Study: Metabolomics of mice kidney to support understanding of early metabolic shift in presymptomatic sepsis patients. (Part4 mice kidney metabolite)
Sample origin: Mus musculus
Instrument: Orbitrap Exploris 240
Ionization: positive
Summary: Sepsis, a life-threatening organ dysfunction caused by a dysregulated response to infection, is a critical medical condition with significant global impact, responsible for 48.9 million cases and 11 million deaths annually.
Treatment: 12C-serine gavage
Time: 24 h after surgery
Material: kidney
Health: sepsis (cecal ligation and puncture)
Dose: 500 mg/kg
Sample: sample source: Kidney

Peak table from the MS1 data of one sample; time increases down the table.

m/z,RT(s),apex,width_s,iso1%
69.033,315,8.1e5,3,-
549.617,315,6.8e5,3,103
317.182,315,4.8e5,3,-
424.199,315,3.9e5,3,-
560.304,315,3.3e5,3,-
592.311,315,2.9e5,3,61
823.922,315,2.5e5,3,89
144.066,316,8.2e5,3,-
324.192,316,7.2e5,3,-
152.057,316,7.1e5,3,-
436.733,316,6.7e5,3,-
239.648,316,4.2e5,3,-
268.104,316,2.4e5,3,-
282.142,316,9.1e5,3,-
283.129,316,8.9e5,3,-
357.213,316,8.8e5,3,-
241.116,316,8.1e5,3,-
171.113,316,7.8e5,3,-
365.222,316,7.6e5,3,40
553.298,316,7.6e5,3,26
120.065,316,6.9e5,3,-
475.632,316,4.1e5,3,84
201.123,316,3.1e5,3,-
359.240,317,1.4e6,3,15
551.312,317,1.2e6,3,58
283.176,317,6.6e5,3,-
245.100,317,4.7e5,22,10
333.192,318,1.1e6,3,-
538.826,318,5.4e5,3,67
359.553,318,5.4e5,3,66
578.628,318,5.3e5,3,72
431.225,318,3.9e5,3,-
345.225,318,3.2e5,5,-
487.299,318,2.6e5,3,-
443.732,318,2.5e5,3,-
348.232,318,2.4e5,3,-
346.197,318,1.3e6,3,-
387.272,318,9.5e5,3,20
409.220,318,8.3e5,5,-
229.663,318,5.2e5,5,26
